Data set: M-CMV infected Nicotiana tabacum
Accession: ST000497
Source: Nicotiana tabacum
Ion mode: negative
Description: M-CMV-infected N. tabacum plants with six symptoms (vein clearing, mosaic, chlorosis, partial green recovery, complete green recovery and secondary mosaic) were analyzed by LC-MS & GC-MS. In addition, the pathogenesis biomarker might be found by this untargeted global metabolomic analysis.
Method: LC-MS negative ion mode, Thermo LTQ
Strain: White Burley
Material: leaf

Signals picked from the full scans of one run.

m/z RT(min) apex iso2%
377.2 0.67 6.2e3 -
735.0 0.67 5.9e3 -
587.9 0.67 5.3e3 -
503.8 0.67 5.1e3 -
440.0 0.67 5.0e3 -
804.8 0.67 4.9e3 -
895.1 0.67 4.8e3 -
628.2 0.67 4.7e3 -
864.1 0.67 4.4e3 -
880.8 0.67 4.3e3 -
730.9 0.67 4.3e3 -
942.3 0.67 4.1e3 -
798.9 0.67 3.8e3 -
448.0 0.67 3.2e3 -
615.0 0.67 3.0e3 -
847.5 0.67 2.8e3 -
400.2 0.67 2.4e3 -
769.7 0.67 5.9e3 -
582.6 0.67 5.7e3 -
813.4 0.67 5.6e3 -
605.8 0.67 5.4e3 -
85.0 0.67 5.2e3 -
380.4 0.67 5.0e3 -
730.0 0.67 4.8e3 -
748.9 0.67 4.8e3 -
572.1 0.67 4.7e3 -
401.1 0.67 4.7e3 -
590.0 0.67 4.5e3 -
862.9 0.67 4.5e3 -
824.1 0.67 3.5e3 -
347.1 0.67 3.4e3 -
576.1 0.67 3.2e3 -
348.0 0.67 3.1e3 -
758.0 0.67 2.4e3 -
613.1 0.68 5.3e3 -
577.0 0.68 5.0e3 -
555.8 0.68 4.9e3 -
390.1 0.68 4.9e3 -
561.1 0.68 4.0e3 -
344.0 0.68 3.3e3 -
434.2 0.69 5.4e3 -
420.2 0.69 5.4e3 -
320.1 0.69 5.0e3 -
569.0 0.69 5.0e3 -
328.3 0.69 4.8e3 -
607.1 0.69 4.8e3 -
507.0 0.69 4.2e3 -
244.3 0.69 3.2e3 -
795.9 0.69 3.0e3 -
424.9 0.69 2.5e3 -
565.1 0.69 2.2e3 -
468.9 0.70 6.3e3 -
116.2 0.70 4.3e3 -
491.1 0.70 3.6e3 -
637.1 0.70 3.4e3 -
499.9 0.70 3.0e3 -
444.0 0.70 2.4e3 -
382.1 0.70 6.2e3 -
207.2 0.70 6.1e3 -
204.4 0.70 5.4e3 -
155.1 0.70 4.9e3 -
281.0 0.70 4.4e3 -
150.1 0.70 4.4e3 -
481.0 0.70 2.9e3 -
257.0 0.70 2.9e3 -
632.7 0.70 2.8e3 -
645.0 0.70 2.6e3 -
767.2 0.70 2.6e3 -
544.1 0.70 2.0e3 -
593.0 0.70 1.9e3 -
480.1 0.70 1.9e3 -
318.7 0.71 6.4e3 -
174.3 0.71 5.0e3 -
585.0 0.71 3.4e3 -
518.8 0.71 2.5e3 -
311.0 0.71 2.3e3 -
486.1 0.71 2.2e3 -
523.2 0.71 2.2e3 -
436.0 0.71 2.0e3 -
127.1 0.72 6.6e3 -
154.1 0.72 5.3e3 -
300.7 0.72 5.1e3 -
317.0 0.72 3.9e3 -
277.0 0.72 3.9e3 -
152.2 0.72 3.8e3 -
463.0 0.72 3.5e3 -
559.0 0.72 3.4e3 -
503.0 0.72 3.0e3 -
339.1 0.72 2.6e3 -
200.3 0.72 2.6e3 -
316.1 0.72 2.5e3 -
511.0 0.72 2.5e3 -
457.1 0.72 2.4e3 -
581.0 0.72 2.4e3 -
522.0 0.72 2.3e3 -
418.2 0.72 2.2e3 -
141.1 0.72 2.2e3 -
518.2 0.72 2.0e3 -
501.0 0.72 1.8e3 -
685.7 0.72 1.7e3 -
550.3 0.72 1.5e3 -
709.9 0.72 1.5e3 -
487.8 0.72 1.3e3 -
527.1 0.72 1.2e3 -
120.0 0.73 5.7e3 -
234.2 0.73 2.9e3 -
340.0 0.73 2.5e3 -
357.0 0.73 2.4e3 -
297.1 0.73 2.4e3 -
540.1 0.73 2.3e3 -
270.9 0.73 2.2e3 -
611.0 0.73 2.1e3 -
579.1 0.73 1.9e3 -
385.8 0.73 1.8e3 -
600.2 0.73 1.8e3 -
354.2 0.73 6.2e3 -
256.4 0.73 4.6e3 -
299.0 0.73 3.7e3 -
309.0 0.73 3.3e3 -
478.9 0.73 2.8e3 -
317.9 0.73 2.3e3 -
109.0 0.73 2.0e3 -
310.0 0.73 1.9e3 -
170.2 0.73 1.9e3 -
538.9 0.73 1.8e3 -
533.9 0.73 1.2e3 -
800.9 0.73 9.5e2 -
172.2 0.74 3.4e3 -
553.0 0.74 3.4e3 -
511.5 0.74 2.1e3 -
592.1 0.74 1.7e3 -
652.7 0.74 1.6e3 -
648.3 0.74 1.2e3 -
492.1 0.75 4.8e3 -
552.3 0.75 4.7e3 -
514.9 0.75 4.1e3 -
298.3 0.75 3.9e3 -
100.1 0.75 3.7e3 -
477.0 0.75 3.0e3 -
595.1 0.75 2.9e3 -
489.2 0.75 2.7e3 -
495.1 0.75 2.5e3 -
496.1 0.75 2.2e3 -
594.1 0.75 2.2e3 -
296.3 0.75 2.0e3 -
536.3 0.75 1.9e3 -
421.2 0.75 1.9e3 -
502.2 0.75 1.8e3 -
663.4 0.75 1.8e3 -
634.4 0.75 1.7e3 -
497.8 0.75 1.6e3 -
604.6 0.75 1.5e3 -
383.9 0.75 1.5e3 -
602.3 0.75 1.4e3 -
662.2 0.75 1.2e3 -
679.2 0.75 9.4e2 -
202.0 0.76 3.6e3 -
536.8 0.76 3.4e3 -
869.3 0.76 3.1e3 -
691.3 0.76 2.7e3 -
640.1 0.76 2.5e3 -
534.7 0.76 2.2e3 -
647.0 0.76 2.0e3 -
577.4 0.76 1.8e3 -
695.1 0.76 1.6e3 -
459.2 0.76 1.5e3 -
617.9 0.76 1.5e3 -
733.0 0.76 9.8e2 -
825.1 0.76 8.2e2 -
334.9 0.76 6.2e3 -
291.2 0.76 5.4e3 -
668.9 0.76 4.6e3 -
460.9 0.76 4.4e3 -
289.1 0.76 3.9e3 -
707.2 0.76 3.2e3 -
478.1 0.76 3.0e3 -
509.0 0.76 2.6e3 -
298.0 0.76 2.5e3 -
290.4 0.76 2.5e3 -
471.0 0.76 2.3e3 -
266.1 0.76 1.7e3 -
352.8 0.77 4.9e3 -
391.1 0.77 3.7e3 -
214.3 0.77 2.7e3 -
533.2 0.77 1.7e3 -
526.2 0.77 1.4e3 -
529.3 0.77 1.4e3 -
614.1 0.77 1.3e3 -
257.9 0.77 1.2e3 -
625.0 0.77 1.1e3 -
369.1 0.77 9.8e2 -
610.4 0.77 7.9e2 -
159.1 0.78 6.5e3 -
352.3 0.78 4.6e3 -
503.2 0.78 3.2e3 -
376.6 0.78 2.6e3 -
285.1 0.78 2.2e3 -
392.0 0.78 2.2e3 -
295.1 0.78 1.7e3 -
345.2 0.78 1.3e3 -
525.1 0.78 1.2e3 -
429.9 0.78 1.1e3 -
779.8 0.78 9.2e2 -
306.2 0.78 8.4e2 -
220.0 0.79 5.1e3 -
203.0 0.79 4.2e3 -
284.2 0.79 4.1e3 -
236.1 0.79 2.1e3 -
320.7 0.79 1.8e3 -
244.2 0.79 1.4e3 -
428.8 0.79 1.2e3 -
406.1 0.79 1.0e3 -
305.0 0.79 1.7e3 -
332.5 0.79 1.3e3 -
381.0 0.79 1.3e3 -
459.7 0.79 1.3e3 -
544.8 0.79 1.2e3 -
443.0 0.79 1.1e3 -
206.1 0.79 9.7e2 -
361.4 0.79 8.5e2 -
522.3 0.79 8.3e2 -
546.5 0.79 8.3e2 -
402.1 0.79 7.5e2 -
322.1 0.80 2.5e3 -
282.6 0.80 2.4e3 -
519.5 0.80 7.5e2 -
328.0 0.80 7.4e2 -
204.2 0.81 3.4e3 -
86.3 0.81 3.0e3 -
237.8 0.81 1.4e3 -
420.4 0.81 1.1e3 -
274.1 0.81 9.8e2 -
398.7 0.81 9.6e2 -
502.8 0.82 3.5e3 -
250.8 0.82 2.4e3 -
418.6 0.82 2.1e3 -
314.0 0.82 9.4e2 -
566.3 0.82 7.3e2 -
346.2 0.82 7.1e2 -
377.1 0.83 5.7e3 -
440.8 0.83 5.6e3 -
404.1 0.83 3.9e3 -
218.2 0.83 3.6e3 -
683.1 0.83 3.2e3 -
387.0 0.83 2.4e3 -
705.2 0.83 1.9e3 -
421.0 0.83 1.8e3 -
380.1 0.83 1.0e3 -
481.8 0.83 9.8e2 -
550.2 0.83 7.9e2 -
743.3 0.83 7.0e2 -
422.1 0.83 2.9e3 -
424.9 0.83 1.9e3 -
442.7 0.83 1.5e3 -
438.8 0.83 1.2e3 -
257.2 0.83 1.1e3 -
540.8 0.83 9.9e2 -
130.0 0.84 4.1e3 -
391.0 0.84 2.1e3 -
251.8 0.84 1.0e3 -
80.4 0.84 8.6e2 -
258.5 0.85 1.1e3 -
280.6 0.86 1.0e3 -
321.0 0.86 8.0e2 -
332.1 0.86 7.0e2 -
333.0 0.87 1.8e3 -
333.9 0.87 7.8e2 -
296.1 0.88 8.5e2 -
370.5 0.88 7.3e2 -
354.5 0.89 7.7e2 -
196.2 0.90 1.3e3 -
359.1 0.90 1.2e3 -
260.0 0.91 4.9e3 -
303.9 0.91 4.9e3 -
303.3 0.91 1.4e3 -
132.2 0.91 3.4e3 -
265.0 0.92 3.2e3 -
319.7 0.92 7.6e2 -
503.1 0.93 1.3e3 -
281.1 0.93 1.2e3 -
317.7 0.93 9.3e2 -
234.0 0.95 1.0e3 -
381.3 0.95 7.0e2 -
359.1 0.96 1.8e3 -
350.1 0.96 9.1e2 -
351.1 0.96 7.8e2 -
282.2 0.96 8.7e2 -
374.7 0.96 7.4e2 -
94.1 0.97 2.2e3 -
296.4 0.97 1.4e3 -
251.0 0.97 1.1e3 -
193.9 0.97 9.5e2 -
118.2 1.00 2.4e3 -
322.7 1.00 1.7e3 -
263.0 1.00 1.2e3 -
261.0 1.00 9.3e2 -
327.1 1.01 5.7e3 -
266.6 1.02 2.0e3 -
197.0 1.03 4.9e3 -
395.1 1.03 4.6e3 11
197.9 1.03 1.5e3 -
243.1 1.03 8.7e2 -
293.1 1.04 1.0e3 -
253.0 1.05 3.9e3 -
271.0 1.05 2.1e3 -
305.0 1.05 1.5e3 -
282.6 1.05 1.4e3 -
370.7 1.05 1.2e3 -
342.2 1.05 1.0e3 -
393.2 1.05 9.3e2 -
319.8 1.05 8.2e2 -
172.1 1.06 4.4e3 -
252.6 1.06 2.3e3 -
459.1 1.06 1.1e3 29
368.8 1.06 1.0e3 -
270.1 1.06 9.4e2 -
359.1 1.07 4.3e3 15
212.2 1.07 3.4e3 -
303.0 1.07 3.1e3 -
403.0 1.07 2.9e3 -
402.3 1.07 2.8e3 -
493.2 1.07 2.7e3 -
477.2 1.07 2.7e3 19
417.1 1.07 2.2e3 23
331.1 1.07 1.9e3 -
401.2 1.07 1.9e3 -
551.2 1.07 1.8e3 -
235.0 1.07 1.7e3 -
314.0 1.07 1.4e3 -
338.2 1.07 1.1e3 -
311.2 1.07 1.1e3 -
268.0 1.07 1.0e3 -
685.3 1.07 9.5e2 -
325.1 1.07 7.5e2 -
535.3 1.07 7.1e2 -
148.1 1.08 5.7e3 -
267.1 1.08 1.6e3 -
302.4 1.08 1.2e3 -
202.1 1.09 2.1e3 -
245.0 1.09 2.1e3 -
206.1 1.09 1.6e3 -
405.1 1.09 1.1e3 -
98.2 1.10 3.1e3 -
297.1 1.11 3.2e3 -
373.3 1.11 1.9e3 -
279.0 1.12 6.2e3 -
254.5 1.13 2.4e3 -
503.3 1.14 1.5e3 -
217.0 1.14 1.2e3 -
291.1 1.14 1.2e3 -
989.2 1.14 9.7e2 -
439.1 1.14 7.5e2 -
278.4 1.15 1.6e3 -
297.2 1.16 4.2e3 -
330.1 1.16 3.6e3 -
222.1 1.16 2.8e3 -
236.1 1.16 8.8e2 -
267.1 1.17 6.0e3 -
405.1 1.17 2.1e3 -
359.1 1.17 1.7e3 -
156.1 1.17 1.5e3 -
309.1 1.18 5.7e3 -
279.1 1.18 4.5e3 -
294.9 1.18 4.5e3 -
317.9 1.18 3.5e3 -
108.0 1.18 3.4e3 -
494.8 1.18 3.4e3 -
188.1 1.18 2.3e3 -
437.1 1.18 1.7e3 -
258.0 1.18 1.6e3 -
331.0 1.18 1.5e3 -
302.1 1.18 1.3e3 -
303.0 1.18 1.3e3 -
317.0 1.18 1.2e3 -
514.1 1.18 1.1e3 -
259.1 1.18 9.5e2 -
467.0 1.18 8.2e2 -
435.0 1.18 8.1e2 -
240.0 1.18 8.1e2 -
436.1 1.18 7.6e2 -
346.3 1.18 7.0e2 -
279.9 1.18 2.7e3 -
286.7 1.18 7.0e2 -
226.0 1.19 5.4e3 -
229.9 1.19 2.3e3 -
377.2 1.19 9.1e2 -
285.9 1.20 1.4e3 -
326.9 1.22 1.5e3 -
326.3 1.22 1.2e3 -
301.9 1.22 1.1e3 -
237.8 1.23 7.0e2 -
329.4 1.24 1.3e3 -
467.2 1.24 8.4e2 -
187.1 1.25 4.5e3 -
317.3 1.25 1.2e3 -
329.0 1.25 1.1e3 -
176.2 1.25 9.2e2 -
294.4 1.25 7.8e2 -
242.0 1.26 6.3e3 -
282.2 1.26 9.4e2 -
